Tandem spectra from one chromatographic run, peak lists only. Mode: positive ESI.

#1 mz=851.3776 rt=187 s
266.151, 7%
280.986, 6%
393.047, 8%
396.860, 6%
436.255, 8%
437.179, 100%
438.181, 15%
439.153, 6%
439.197, 6%
575.253, 8%
596.185, 9%
619.130, 8%
639.746, 8%
651.743, 6%
677.266, 8%
696.696, 7%
726.704, 7%
777.657, 9%
779.778, 12%
799.778, 5%
807.922, 7%
807.981, 5%
813.645, 8%

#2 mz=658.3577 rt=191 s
62.055, 7%
185.830, 6%
197.126, 7%
206.988, 8%
229.174, 6%
233.141, 7%
240.130, 8%
242.149, 12%
243.196, 6%
244.162, 100%
244.252, 5%
245.121, 8%
245.165, 32%
246.146, 6%
249.148, 6%
257.086, 7%
303.096, 5%
383.888, 6%
437.180, 28%
438.177, 7%
438.217, 6%
451.407, 9%
489.108, 6%
526.958, 6%
545.192, 5%
549.107, 6%
555.641, 8%
600.528, 8%

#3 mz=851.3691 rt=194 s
205.082, 7%
257.182, 12%
339.011, 10%
387.307, 8%
421.108, 9%
433.027, 12%
435.324, 11%
436.904, 10%
437.180, 100%
437.315, 7%
438.185, 26%
439.184, 5%
548.785, 8%
595.753, 7%
640.320, 9%
670.178, 7%
672.359, 9%
676.240, 8%
718.807, 8%
721.001, 7%
756.671, 7%
851.371, 8%

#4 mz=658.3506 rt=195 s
84.014, 5%
121.918, 5%
141.952, 7%
159.054, 5%
172.074, 6%
210.115, 6%
230.248, 5%
233.265, 5%
242.146, 14%
243.985, 8%
244.162, 100%
244.254, 5%
244.909, 5%
245.164, 25%
246.177, 13%
437.180, 27%
438.175, 7%
440.944, 5%
451.175, 5%
482.795, 5%
502.777, 5%
534.790, 5%
545.280, 5%
546.978, 8%
589.740, 6%
591.224, 5%
628.296, 7%
636.072, 5%

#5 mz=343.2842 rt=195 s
73.995, 5%
95.083, 6%
128.063, 8%
134.985, 6%
149.124, 5%
176.892, 5%
183.167, 7%
187.021, 6%
198.770, 7%
202.945, 6%
205.787, 7%
218.029, 7%
230.073, 8%
236.842, 6%
240.225, 100%
241.230, 9%
242.031, 5%
242.251, 7%
244.161, 37%
245.078, 7%
245.168, 12%
247.085, 8%
283.879, 5%
299.893, 8%
316.151, 7%
318.925, 6%
325.186, 6%
329.872, 7%

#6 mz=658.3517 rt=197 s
85.044, 4%
93.990, 4%
101.983, 4%
134.071, 3%
195.904, 4%
224.883, 4%
233.770, 3%
242.149, 7%
243.151, 3%
244.162, 100%
244.249, 3%
245.165, 22%
246.163, 4%
319.269, 5%
328.853, 4%
344.822, 4%
428.833, 4%
437.183, 18%
438.180, 5%
439.176, 4%
489.123, 3%
516.742, 4%
522.722, 4%
536.790, 3%
544.769, 4%
548.748, 3%
577.360, 3%
588.488, 5%

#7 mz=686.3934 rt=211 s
64.882, 9%
144.985, 8%
193.106, 10%
210.028, 10%
213.809, 10%
230.281, 10%
255.286, 12%
265.310, 9%
270.177, 35%
271.179, 16%
272.119, 10%
272.191, 100%
273.196, 14%
344.807, 9%
351.812, 9%
419.154, 10%
437.175, 27%
516.118, 10%
521.076, 12%
523.214, 9%
534.781, 9%
550.628, 9%
560.904, 10%
583.694, 9%
609.535, 9%
624.067, 10%
630.338, 9%
639.012, 9%

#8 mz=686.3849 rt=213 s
181.933, 6%
185.080, 5%
235.734, 5%
249.173, 6%
254.301, 6%
270.174, 15%
271.186, 16%
272.191, 100%
273.193, 29%
275.204, 5%
367.215, 5%
392.814, 6%
406.810, 5%
409.218, 6%
435.918, 5%
437.191, 10%
439.181, 7%
440.200, 8%
484.370, 5%
527.767, 6%
546.242, 6%
556.801, 5%
564.232, 5%
565.722, 6%
576.772, 7%
579.408, 6%
589.401, 5%
615.713, 6%

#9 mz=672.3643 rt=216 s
77.081, 4%
107.084, 5%
123.995, 5%
203.089, 6%
205.114, 5%
208.937, 5%
256.156, 13%
258.177, 100%
259.180, 17%
260.175, 5%
273.194, 5%
350.369, 5%
419.162, 4%
422.137, 4%
437.180, 20%
438.183, 4%
443.438, 4%
468.816, 5%
500.891, 5%
529.785, 4%
538.788, 5%
580.952, 6%
584.719, 4%
588.310, 4%
651.712, 6%
656.716, 5%

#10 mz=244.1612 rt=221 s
94.974, 6%
135.073, 6%
139.930, 7%
140.029, 6%
144.061, 6%
145.004, 6%
153.006, 7%
154.922, 7%
159.067, 15%
169.043, 6%
176.062, 8%
178.055, 11%
190.147, 7%
195.960, 6%
198.089, 6%
200.936, 7%
202.098, 6%
206.796, 6%
213.001, 6%
218.062, 6%
221.923, 7%
222.837, 7%
223.926, 8%
228.187, 8%
230.934, 9%
242.164, 7%
242.282, 7%
244.161, 100%

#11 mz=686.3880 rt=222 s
83.930, 7%
119.080, 6%
174.834, 9%
214.153, 8%
240.849, 7%
263.049, 8%
270.179, 44%
270.271, 7%
271.161, 7%
271.184, 21%
272.191, 100%
328.225, 7%
377.341, 8%
437.178, 14%
438.202, 9%
468.743, 7%
510.738, 8%
520.795, 7%
531.427, 7%
532.758, 10%
548.058, 7%
570.898, 10%
575.807, 8%
594.869, 9%
605.743, 8%
617.759, 7%
634.707, 9%
640.396, 7%

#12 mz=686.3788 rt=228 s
67.087, 5%
135.055, 4%
140.083, 4%
168.074, 5%
185.007, 5%
193.034, 7%
202.956, 5%
233.071, 6%
268.158, 5%
269.163, 6%
270.175, 69%
271.177, 14%
272.192, 100%
272.256, 5%
273.194, 25%
332.008, 5%
437.168, 14%
438.180, 5%
448.924, 5%
506.335, 5%
519.587, 5%
530.308, 5%
533.939, 5%
553.509, 6%
565.698, 5%
586.231, 4%
627.333, 5%
684.505, 4%

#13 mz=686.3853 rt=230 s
60.990, 4%
126.008, 3%
160.851, 3%
167.144, 3%
181.016, 3%
205.091, 2%
212.267, 3%
235.979, 3%
252.793, 3%
270.176, 61%
270.863, 3%
271.179, 9%
272.191, 100%
272.241, 3%
273.062, 3%
273.195, 22%
274.195, 3%
287.124, 2%
437.180, 11%
457.300, 4%
460.797, 3%
534.059, 2%
560.734, 3%
583.228, 3%
594.238, 2%
620.622, 3%
644.770, 3%
652.037, 3%

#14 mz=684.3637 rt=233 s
60.089, 4%
107.959, 3%
163.925, 3%
165.873, 4%
177.833, 4%
198.849, 4%
202.865, 3%
229.183, 4%
242.728, 5%
244.944, 3%
268.184, 3%
270.174, 58%
270.228, 4%
271.182, 11%
272.191, 100%
273.191, 13%
273.237, 4%
275.026, 4%
288.194, 3%
338.066, 4%
398.857, 4%
433.279, 4%
454.818, 5%
504.224, 5%
564.742, 3%
570.380, 4%
576.050, 4%
626.715, 4%

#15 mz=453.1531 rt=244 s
99.059, 10%
212.917, 10%
224.903, 7%
269.924, 10%
323.209, 5%
335.859, 11%
339.150, 10%
353.266, 8%
362.842, 11%
363.719, 7%
374.836, 10%
389.838, 8%
390.956, 9%
391.005, 6%
394.271, 8%
396.832, 12%
404.945, 8%
405.254, 9%
409.830, 10%
413.239, 10%
418.803, 8%
419.916, 10%
426.874, 8%
432.869, 9%
453.155, 100%

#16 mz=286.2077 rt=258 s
96.900, 4%
152.045, 4%
158.052, 5%
159.066, 4%
160.070, 6%
165.071, 4%
172.071, 8%
174.043, 5%
174.111, 5%
185.072, 4%
198.086, 4%
199.088, 4%
201.109, 4%
203.998, 4%
212.101, 4%
222.157, 4%
222.896, 4%
226.836, 4%
226.920, 5%
243.094, 5%
254.082, 4%
256.949, 4%
269.911, 4%
271.909, 4%
279.147, 4%
280.776, 5%
284.194, 50%
286.207, 100%

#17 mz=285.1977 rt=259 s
119.976, 35%
143.009, 34%
143.944, 34%
159.061, 31%
163.900, 41%
167.997, 33%
172.068, 74%
173.067, 36%
183.925, 47%
185.074, 35%
186.091, 31%
187.083, 32%
199.090, 33%
200.108, 43%
206.888, 40%
210.077, 37%
212.096, 31%
213.830, 37%
215.024, 38%
226.929, 41%
232.003, 34%
237.080, 31%
244.166, 35%
245.071, 31%
260.907, 36%
261.897, 34%
283.132, 31%
285.193, 100%

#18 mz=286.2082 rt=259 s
71.992, 4%
83.117, 5%
90.006, 5%
144.039, 8%
144.056, 5%
149.039, 4%
152.172, 5%
155.093, 5%
159.061, 22%
172.071, 23%
177.033, 6%
178.950, 4%
184.070, 12%
185.077, 5%
186.091, 9%
188.846, 5%
195.915, 5%
198.084, 7%
199.090, 4%
204.009, 4%
211.022, 4%
214.115, 5%
224.739, 4%
236.786, 5%
256.173, 5%
278.137, 5%
284.193, 21%
286.207, 100%

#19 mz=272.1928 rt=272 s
107.082, 13%
122.942, 6%
138.137, 6%
139.083, 6%
159.066, 8%
160.059, 6%
162.073, 8%
172.074, 6%
184.041, 6%
193.965, 9%
231.030, 6%
244.159, 6%
252.110, 5%
260.911, 9%
270.174, 17%
270.261, 6%
272.189, 100%

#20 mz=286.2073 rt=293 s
64.038, 2%
92.001, 2%
92.989, 3%
130.062, 2%
130.114, 2%
135.050, 3%
146.055, 2%
159.062, 20%
161.860, 3%
172.068, 11%
172.905, 3%
173.067, 4%
174.079, 3%
184.072, 2%
185.087, 3%
186.081, 6%
198.924, 5%
200.948, 3%
207.833, 3%
214.124, 2%
215.130, 3%
233.087, 4%
244.916, 2%
257.964, 3%
270.905, 3%
280.836, 2%
284.189, 7%
286.208, 100%

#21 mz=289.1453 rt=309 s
65.008, 3%
86.934, 3%
119.957, 3%
135.076, 3%
162.045, 6%
172.068, 3%
177.022, 12%
195.028, 3%
206.044, 3%
216.926, 3%
218.924, 3%
221.025, 4%
230.925, 3%
233.083, 38%
243.904, 3%
245.885, 3%
251.092, 4%
255.878, 3%
256.939, 3%
262.182, 3%
273.240, 4%
286.952, 3%
289.144, 100%

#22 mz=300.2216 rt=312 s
59.089, 9%
87.866, 7%
129.930, 8%
155.818, 7%
159.063, 34%
160.067, 13%
166.920, 10%
171.054, 7%
172.071, 29%
173.074, 7%
176.932, 7%
184.068, 9%
185.069, 19%
193.829, 7%
200.091, 9%
203.898, 8%
207.054, 8%
217.128, 8%
226.953, 7%
229.801, 8%
230.931, 7%
240.927, 10%
245.917, 8%
270.914, 10%
278.914, 9%
293.114, 9%
298.207, 64%
300.223, 100%

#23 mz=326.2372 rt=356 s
51.950, 5%
158.929, 6%
159.063, 5%
160.071, 18%
163.849, 5%
172.072, 41%
173.074, 12%
184.066, 6%
186.090, 11%
187.094, 7%
196.071, 6%
200.101, 6%
203.083, 6%
210.892, 6%
214.100, 6%
228.123, 10%
242.898, 8%
256.193, 6%
261.013, 5%
264.883, 6%
267.959, 8%
269.921, 6%
290.225, 5%
291.889, 7%
294.072, 6%
319.323, 6%
324.218, 21%
326.238, 100%

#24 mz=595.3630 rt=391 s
91.875, 8%
155.066, 7%
183.090, 8%
243.119, 7%
285.145, 7%
300.220, 9%
348.839, 9%
367.089, 8%
375.176, 7%
392.885, 7%
448.853, 7%
467.856, 8%
476.826, 7%
478.836, 8%
479.826, 7%
486.835, 7%
492.817, 9%
500.788, 9%
504.823, 7%
505.892, 8%
521.695, 8%
534.767, 7%
555.740, 7%
571.402, 10%
577.723, 8%
581.245, 10%
593.723, 7%
595.363, 100%

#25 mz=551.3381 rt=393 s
127.878, 7%
147.031, 7%
155.083, 9%
226.950, 7%
232.024, 8%
249.201, 9%
259.103, 8%
271.145, 10%
287.133, 8%
303.124, 9%
328.878, 9%
360.859, 8%
397.879, 8%
400.871, 7%
403.233, 8%
425.206, 9%
442.839, 7%
457.125, 7%
457.854, 9%
460.246, 9%
463.372, 8%
468.131, 8%
481.008, 9%
484.217, 8%
491.223, 7%
502.433, 9%
506.935, 8%
551.340, 100%

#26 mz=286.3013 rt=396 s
101.945, 6%
116.927, 6%
135.050, 7%
159.061, 8%
160.072, 7%
160.125, 7%
165.030, 7%
173.112, 12%
198.927, 6%
214.013, 10%
215.872, 9%
220.860, 8%
225.178, 9%
227.871, 6%
244.926, 8%
245.034, 7%
252.113, 8%
253.103, 8%
260.326, 6%
260.907, 9%
262.898, 7%
263.954, 8%
266.875, 7%
268.301, 8%
272.901, 9%
284.312, 6%
284.339, 9%
286.302, 100%

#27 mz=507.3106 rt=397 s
111.039, 7%
129.061, 8%
155.068, 9%
175.970, 7%
183.208, 7%
189.139, 7%
222.893, 10%
254.867, 9%
268.990, 7%
276.153, 6%
314.183, 8%
324.859, 6%
327.177, 8%
330.837, 7%
338.238, 8%
361.804, 7%
362.327, 9%
377.767, 6%
395.821, 7%
398.853, 7%
413.254, 8%
421.823, 7%
428.846, 7%
429.089, 8%
446.856, 7%
453.355, 8%
479.804, 9%
507.317, 100%

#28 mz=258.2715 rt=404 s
70.947, 6%
132.088, 5%
135.006, 5%
144.060, 11%
145.059, 12%
152.816, 6%
162.045, 6%
163.045, 7%
164.987, 5%
170.007, 7%
172.832, 9%
175.062, 8%
176.075, 5%
188.070, 5%
196.897, 5%
199.084, 7%
199.905, 5%
208.115, 5%
213.100, 5%
216.917, 8%
218.894, 5%
232.797, 5%
234.824, 5%
234.935, 9%
236.946, 5%
238.286, 7%
241.941, 5%
258.272, 100%

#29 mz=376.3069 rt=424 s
104.999, 6%
134.932, 5%
144.068, 6%
149.073, 5%
181.086, 6%
184.926, 9%
195.111, 6%
267.161, 5%
276.212, 7%
308.323, 5%
315.914, 9%
321.928, 6%
326.929, 5%
327.333, 6%
332.766, 7%
336.866, 6%
343.393, 6%
349.200, 8%
355.379, 6%
355.882, 6%
357.886, 6%
373.266, 5%
373.370, 6%
373.824, 6%
374.243, 10%
374.298, 7%
374.354, 7%
376.305, 100%

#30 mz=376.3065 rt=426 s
176.067, 6%
185.001, 6%
195.114, 5%
216.129, 6%
236.903, 6%
242.920, 5%
254.238, 5%
267.152, 5%
276.977, 6%
291.722, 6%
302.064, 5%
307.932, 8%
312.313, 5%
315.073, 6%
324.927, 8%
326.342, 5%
326.907, 6%
327.323, 5%
332.831, 5%
337.876, 7%
342.412, 5%
344.356, 6%
353.161, 5%
356.862, 6%
371.361, 5%
374.285, 12%
374.356, 11%
376.309, 100%

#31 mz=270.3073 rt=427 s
77.062, 3%
78.065, 2%
113.963, 2%
128.952, 3%
131.151, 4%
138.961, 3%
140.022, 3%
145.071, 3%
147.853, 2%
159.069, 2%
169.978, 3%
172.075, 3%
172.217, 3%
186.896, 3%
188.813, 3%
205.151, 2%
210.944, 3%
213.152, 2%
213.221, 3%
224.179, 3%
230.923, 3%
242.914, 3%
245.892, 2%
257.121, 3%
262.243, 3%
262.907, 2%
266.118, 3%
270.307, 100%

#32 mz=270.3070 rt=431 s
97.965, 6%
108.916, 5%
129.946, 5%
136.937, 5%
139.967, 5%
143.014, 7%
158.965, 7%
159.058, 6%
159.979, 5%
172.968, 6%
179.992, 11%
180.925, 5%
184.060, 6%
184.093, 5%
194.902, 6%
206.896, 5%
212.896, 5%
215.170, 5%
218.023, 6%
226.003, 5%
228.960, 6%
234.885, 5%
244.922, 6%
246.951, 5%
250.123, 5%
254.946, 5%
267.308, 5%
270.308, 100%

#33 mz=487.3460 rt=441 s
263.117, 7%
337.898, 6%
349.334, 8%
355.101, 7%
358.873, 6%
365.866, 7%
374.799, 11%
375.160, 9%
391.975, 7%
392.814, 6%
397.824, 6%
405.763, 6%
408.107, 7%
410.819, 8%
412.809, 8%
414.813, 7%
419.276, 7%
420.867, 6%
426.027, 6%
427.223, 7%
428.848, 7%
430.851, 9%
454.924, 6%
464.861, 6%
466.930, 8%
470.243, 7%
485.672, 7%
487.346, 100%

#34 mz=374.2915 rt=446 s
96.939, 10%
126.863, 9%
135.020, 9%
157.095, 6%
158.821, 8%
158.894, 9%
176.927, 7%
182.103, 7%
232.136, 8%
235.878, 6%
270.886, 6%
285.854, 8%
297.962, 6%
323.390, 6%
324.336, 7%
332.831, 6%
349.982, 7%
350.861, 7%
353.015, 8%
363.017, 8%
372.163, 6%
372.244, 7%
372.297, 7%
374.290, 100%

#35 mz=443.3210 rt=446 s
106.979, 6%
204.928, 7%
214.004, 7%
261.132, 7%
280.286, 5%
296.847, 5%
319.931, 5%
320.986, 5%
332.886, 6%
358.217, 7%
363.871, 8%
384.032, 6%
414.829, 5%
441.283, 7%
443.320, 100%

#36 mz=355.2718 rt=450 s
65.066, 4%
67.012, 7%
109.096, 4%
135.053, 4%
149.126, 4%
156.158, 4%
159.063, 12%
161.938, 5%
172.070, 14%
172.889, 5%
182.003, 4%
186.088, 15%
203.169, 4%
203.873, 5%
238.197, 4%
248.878, 5%
256.952, 4%
298.681, 6%
305.874, 4%
312.316, 4%
319.885, 4%
335.274, 7%
336.280, 6%
336.889, 5%
339.212, 4%
339.344, 4%
353.157, 4%
355.270, 100%

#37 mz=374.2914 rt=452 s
58.902, 3%
105.075, 4%
143.090, 4%
157.095, 3%
163.047, 3%
194.081, 3%
196.144, 5%
222.077, 3%
234.861, 4%
238.013, 3%
248.821, 3%
249.887, 5%
253.825, 3%
255.016, 4%
255.159, 3%
263.821, 4%
268.256, 3%
272.865, 3%
275.168, 4%
280.179, 3%
283.256, 3%
303.842, 4%
308.851, 3%
323.920, 4%
334.912, 5%
353.722, 3%
358.322, 3%
374.291, 100%

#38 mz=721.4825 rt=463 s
175.089, 5%
203.853, 5%
254.219, 5%
265.959, 4%
307.987, 6%
334.205, 4%
355.269, 10%
372.916, 7%
374.291, 100%
375.297, 25%
495.804, 5%
495.888, 5%
519.751, 5%
559.123, 5%
559.740, 6%
574.274, 5%
608.200, 5%
613.325, 5%
627.243, 4%
627.807, 6%
634.672, 5%
656.237, 4%
678.831, 5%
704.171, 4%
719.410, 4%
721.473, 9%

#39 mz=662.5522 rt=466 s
109.118, 8%
187.072, 9%
192.777, 9%
239.129, 7%
263.282, 9%
277.146, 8%
278.114, 9%
311.252, 7%
333.195, 8%
336.115, 8%
345.132, 7%
348.813, 7%
353.172, 8%
358.326, 8%
372.978, 8%
374.292, 100%
375.294, 48%
379.335, 9%
435.976, 7%
487.907, 8%
495.272, 14%
496.225, 9%
503.768, 9%
503.808, 9%
575.983, 7%
598.783, 9%
623.814, 7%
629.738, 10%

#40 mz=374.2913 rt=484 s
140.043, 5%
143.882, 5%
153.050, 5%
159.112, 6%
167.919, 5%
171.020, 6%
174.124, 5%
182.068, 7%
200.970, 5%
215.083, 7%
246.838, 5%
247.023, 5%
255.222, 6%
263.107, 6%
263.133, 5%
277.079, 7%
286.005, 6%
288.907, 5%
290.883, 6%
311.290, 5%
312.161, 6%
316.186, 6%
318.864, 6%
332.988, 7%
339.198, 6%
342.210, 5%
374.288, 100%

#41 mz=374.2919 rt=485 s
122.069, 7%
194.917, 6%
230.807, 9%
232.886, 6%
232.919, 11%
248.733, 8%
252.160, 6%
258.998, 8%
281.984, 8%
331.866, 8%
355.262, 9%
359.231, 6%
372.762, 6%
374.291, 100%

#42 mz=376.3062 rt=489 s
119.086, 7%
147.113, 7%
153.067, 7%
210.935, 6%
216.885, 7%
231.912, 8%
233.202, 7%
240.911, 7%
268.725, 8%
277.172, 7%
293.165, 7%
294.173, 8%
299.882, 6%
302.774, 7%
307.059, 6%
311.166, 12%
312.182, 7%
326.961, 7%
328.878, 7%
332.886, 10%
334.908, 7%
335.874, 7%
354.093, 9%
356.118, 9%
365.152, 8%
374.232, 6%
374.287, 33%
376.306, 100%

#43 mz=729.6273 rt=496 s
220.118, 6%
267.331, 5%
277.998, 5%
313.309, 5%
356.795, 6%
373.258, 5%
374.289, 10%
375.297, 4%
376.307, 100%
377.311, 24%
378.322, 5%
443.543, 5%
448.743, 5%
515.291, 6%
569.368, 5%
647.704, 5%
686.419, 4%
691.688, 5%
702.867, 6%
727.235, 5%

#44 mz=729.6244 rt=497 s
139.053, 8%
144.059, 6%
168.939, 5%
204.917, 6%
221.096, 6%
252.100, 5%
270.902, 5%
303.273, 6%
332.265, 5%
353.206, 5%
367.219, 6%
374.288, 4%
376.234, 5%
376.308, 100%
377.310, 20%
378.307, 12%
379.317, 5%
449.329, 8%
507.298, 5%
564.955, 7%
596.973, 6%
638.795, 5%
686.396, 5%
687.142, 6%
694.431, 9%
727.976, 6%

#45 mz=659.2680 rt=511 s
141.069, 6%
171.112, 6%
325.221, 6%
354.318, 7%
391.161, 11%
396.963, 7%
420.789, 7%
439.188, 6%
484.756, 6%
496.194, 8%
496.260, 7%
523.132, 7%
524.298, 6%
551.315, 6%
603.238, 6%
607.640, 6%
612.985, 7%
622.730, 7%
659.263, 100%

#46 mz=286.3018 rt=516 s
45.073, 4%
67.975, 4%
125.903, 5%
126.955, 4%
127.144, 4%
133.043, 5%
143.126, 4%
144.063, 4%
147.067, 6%
165.893, 4%
182.207, 4%
184.823, 4%
185.221, 4%
189.076, 4%
195.250, 3%
213.213, 4%
216.161, 4%
216.879, 4%
218.865, 4%
220.910, 4%
252.119, 5%
265.252, 4%
266.203, 5%
269.950, 4%
271.906, 4%
279.949, 5%
284.287, 9%
286.301, 100%

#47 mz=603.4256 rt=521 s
222.896, 4%
254.124, 6%
261.151, 4%
286.298, 4%
296.254, 4%
297.131, 5%
350.801, 4%
394.311, 4%
414.801, 5%
417.399, 4%
422.440, 4%
465.315, 5%
478.802, 5%
500.931, 4%
509.767, 5%
513.034, 5%
583.439, 5%
595.029, 4%
601.477, 6%
603.425, 100%

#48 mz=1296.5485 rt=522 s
222.789, 3%
417.062, 3%
455.102, 3%
515.793, 3%
581.239, 3%
637.289, 9%
638.287, 5%
657.808, 3%
658.983, 3%
659.126, 3%
659.265, 100%
659.771, 6%
660.268, 50%
660.758, 5%
661.273, 17%
662.271, 3%
663.427, 4%
677.278, 3%
801.119, 3%
974.917, 3%
975.417, 6%
977.406, 15%
977.920, 9%
978.422, 13%
978.916, 4%
1231.929, 3%
1293.048, 3%
1296.553, 13%

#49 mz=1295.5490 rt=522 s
290.863, 3%
297.262, 3%
444.755, 3%
545.187, 4%
604.118, 3%
637.295, 10%
638.275, 4%
639.318, 3%
639.510, 3%
654.313, 3%
655.321, 4%
658.947, 3%
659.269, 100%
659.754, 3%
660.273, 39%
660.775, 3%
661.277, 18%
663.102, 3%
663.419, 4%
830.742, 3%
974.914, 3%
977.395, 10%
977.874, 7%
977.918, 8%
978.432, 4%
978.882, 5%
979.033, 3%
1295.555, 28%

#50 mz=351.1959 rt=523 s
89.881, 4%
166.065, 4%
170.048, 4%
172.860, 4%
178.059, 4%
198.832, 5%
211.082, 4%
223.085, 7%
224.072, 4%
225.073, 4%
236.070, 8%
237.295, 4%
245.093, 5%
247.079, 4%
249.135, 6%
251.073, 90%
252.077, 14%
265.096, 5%
294.130, 30%
295.131, 10%
296.146, 5%
297.142, 4%
301.052, 6%
307.134, 7%
325.182, 5%
340.265, 4%
344.877, 5%
351.195, 100%

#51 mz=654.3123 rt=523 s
123.081, 13%
141.064, 18%
239.036, 22%
240.044, 24%
274.102, 16%
297.973, 15%
313.319, 14%
337.015, 32%
352.159, 14%
355.750, 14%
369.151, 14%
390.758, 14%
393.071, 37%
408.280, 13%
441.253, 14%
469.113, 19%
520.808, 13%
525.162, 32%
526.168, 27%
549.051, 15%
555.116, 14%
581.224, 45%
582.233, 40%
583.210, 21%
635.883, 14%
637.285, 100%
637.357, 19%
638.286, 71%

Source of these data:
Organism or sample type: Pseudomonas aeruginosa and Staphylococcus aureus
Mass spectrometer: maXis
Study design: Ethyl acetate extracts of a Pseudomonas aeruginosa cystic fibrosis isolate and Staphylococcus aureus JE2 or its agrC mutant were compared in monoculture and in pairwise interaction. The design asks how co-culture and the S. aureus agr system change the secreted metabolome.
Preparation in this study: Ethyl acetate extraction of cultures; LC-MS on a maXis qTOF instrument.
Sample: genotype: wild type (S. aureus JE2); extract: ethyl acetate; treatment: co-culture
Project: Extractions of P. aeruginosa CF and S. aureus JE2 interactions
